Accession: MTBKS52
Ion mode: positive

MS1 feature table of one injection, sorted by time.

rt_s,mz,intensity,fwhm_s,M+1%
62,499.118,3.0e1,6,-
62,486.043,2.6e1,8,-
62,775.132,1.6e1,5,-
62,294.008,1.2e1,6,-
62,696.218,8.1e0,6,-
63,837.126,4.6e1,4,-
63,489.206,3.2e1,3,-
63,433.025,1.7e1,5,-
63,874.074,1.6e1,5,-
63,129.018,1.3e1,3,-
63,149.062,1.2e1,2,-
63,623.066,2.3e1,6,-
63,335.065,2.2e1,6,-
63,343.116,1.5e1,3,-
63,487.032,1.3e1,6,-
63,651.133,8.1e0,4,-
64,276.000,3.9e1,4,-
64,1201.255,1.8e1,3,-
64,275.995,3.8e1,8,-
64,147.078,3.3e1,11,-
64,569.125,1.6e1,4,-
64,530.075,1.3e1,5,-
65,305.141,1.9e1,4,-
65,414.050,1.1e1,5,-
65,143.038,2.6e1,5,-
65,141.022,1.8e1,4,-
66,113.026,2.4e1,5,-
66,101.025,1.3e1,7,-
66,139.039,1.2e1,3,-
66,484.117,9.1e0,4,-
66,187.032,7.1e0,3,-
66,143.034,3.0e1,6,-
66,244.996,2.2e1,5,-
67,601.070,1.8e1,7,-
67,125.026,1.7e1,5,-
67,222.061,1.2e1,2,-
67,247.043,5.0e1,13,-
67,174.894,9.7e0,5,-
68,384.078,1.6e1,3,-
68,123.010,7.1e0,5,-
69,396.045,3.9e1,3,-
69,368.005,1.7e1,5,-
69,231.976,1.6e1,4,-
69,229.980,1.5e1,4,-
69,497.014,8.1e0,4,-
69,322.976,3.3e1,4,-
69,157.016,3.0e1,6,-
69,205.953,2.2e1,5,-
69,335.060,1.4e1,5,-
69,308.095,1.2e1,6,-
69,322.082,7.1e0,4,-
70,130.049,4.5e1,12,-
70,161.049,9.1e0,4,-
70,247.966,7.1e0,4,-
70,102.093,1.5e1,10,-
72,125.022,1.1e1,4,-
72,128.038,7.1e0,3,-
72,185.949,1.1e1,7,-
73,365.116,2.7e1,5,-
73,129.021,2.4e1,4,-
73,161.038,7.1e0,4,-
74,409.002,7.1e0,5,-
75,486.038,9.6e0,5,-
75,325.128,8.1e0,4,-
75,349.943,6.4e0,5,-
75,141.961,3.2e1,7,-
75,158.966,1.4e1,3,-
75,110.013,7.2e0,3,-
75,116.038,7.1e0,5,-
76,365.110,3.4e1,4,-
76,148.063,3.6e1,9,-
77,275.998,3.5e1,4,-
77,102.090,1.3e1,4,-
77,130.973,7.4e0,4,-
78,514.142,3.5e1,4,-
78,407.007,1.3e1,4,-
78,460.211,2.6e1,5,-
78,101.024,1.5e1,3,-
79,136.067,2.5e1,3,-
79,244.092,4.8e1,3,-
79,115.040,3.0e1,9,-
79,101.020,1.9e1,4,-
79,130.086,1.8e1,3,-
79,161.050,8.1e0,4,-
80,124.039,4.6e1,3,-
80,189.043,4.6e1,5,-
80,139.053,1.7e1,3,-
80,177.040,8.1e0,3,-
80,175.118,7.1e0,4,-
80,143.035,2.6e1,7,-
81,307.079,2.3e1,7,-
82,130.967,1.1e1,9,-
83,113.966,2.3e1,5,-
83,147.034,8.1e0,5,-
83,349.965,7.3e0,6,-
84,134.039,2.2e1,6,-
84,155.006,8.1e0,5,-
85,141.965,4.1e1,18,-
85,102.053,1.1e1,4,-
85,123.059,2.6e1,4,-
85,437.974,2.0e1,3,-
85,261.062,1.3e1,4,-
86,104.054,3.8e1,6,-
86,307.083,3.5e1,7,-
86,189.041,3.1e1,5,-
86,143.962,1.2e1,5,-
88,134.045,1.8e1,7,-
88,256.132,9.1e0,4,-
88,382.088,2.7e1,3,-
88,588.056,1.3e1,3,-
89,461.987,3.2e1,4,-
89,140.008,1.2e1,6,-
89,141.019,4.5e1,7,-
89,405.989,4.4e1,8,-
89,104.110,2.2e1,10,-
89,335.955,2.2e1,5,-
90,187.025,2.6e1,6,-
90,123.009,1.7e1,5,-
90,222.068,5.1e1,5,-
90,227.022,4.6e1,6,-
90,175.028,2.3e1,4,-
90,264.977,8.1e0,3,-
91,450.986,3.9e1,4,-
91,452.993,3.5e1,4,-
91,189.129,1.4e1,4,-
91,213.964,7.1e0,6,-
91,157.015,4.9e1,7,-
91,591.067,9.1e0,4,-
92,147.032,2.9e1,5,-
92,544.078,1.8e1,5,-
92,427.015,1.1e1,3,-
92,111.009,3.7e1,7,-
92,452.000,1.8e1,4,-
92,588.070,1.5e1,4,-
92,140.004,1.1e1,4,-
93,440.995,3.4e1,8,-
93,391.998,2.0e1,3,-
93,189.126,1.5e1,3,-
93,485.012,1.4e1,3,-
93,230.996,4.9e1,4,-
93,409.022,3.7e1,4,-
93,201.957,2.2e1,5,-
93,439.978,1.9e1,5,-
93,215.023,1.8e1,6,-
93,149.056,8.0e0,5,-
94,102.097,1.7e1,5,-
94,155.009,1.5e1,5,-
94,145.051,8.4e0,2,-
94,115.041,1.0e1,5,-
94,314.971,9.1e0,4,-
94,427.020,7.1e0,3,-
95,188.092,1.1e1,5,-
96,277.038,2.4e1,4,-
96,185.960,1.5e1,3,-
96,130.975,9.3e0,4,-
96,589.090,8.1e0,3,-
96,113.965,3.0e1,8,-
97,307.080,2.1e1,3,-
97,143.038,1.2e1,3,-
99,673.191,2.6e1,6,-
99,228.974,2.9e1,5,-
99,155.003,2.1e1,3,-
99,127.043,1.0e1,7,-
100,143.960,1.7e1,6,-
100,203.052,7.8e0,3,-
100,307.084,1.6e1,3,-
101,211.974,3.4e1,4,-
101,337.599,3.2e1,8,-
101,544.142,1.5e1,3,-
101,256.133,3.8e1,4,-
101,139.003,1.5e1,8,-
101,130.966,1.4e1,4,-
101,243.000,6.1e0,3,-
102,228.971,3.3e1,4,-
102,184.074,8.1e0,3,-
104,275.990,1.8e1,3,-
104,292.136,8.1e0,4,-
104,130.969,1.2e1,8,-
104,111.019,1.0e1,3,-
106,121.064,3.7e1,5,-
106,158.966,2.3e1,14,-
107,182.084,5.2e1,4,-
107,148.064,1.8e1,7,-
107,113.968,2.7e1,7,-
108,278.573,3.3e1,4,-
108,152.062,1.3e1,3,-
108,187.109,1.0e1,4,-
108,439.068,7.1e0,4,-
108,106.048,6.3e0,4,-
108,190.071,4.4e1,4,-
108,293.032,8.1e0,6,-
109,299.013,1.2e1,4,-
109,544.073,1.3e1,4,-
109,169.014,1.2e1,4,-
109,310.147,1.1e1,5,-
110,344.004,4.1e1,3,-
110,155.004,1.9e1,8,-
110,314.988,8.1e0,3,-
110,217.130,1.2e1,3,-
111,148.052,1.5e1,4,-
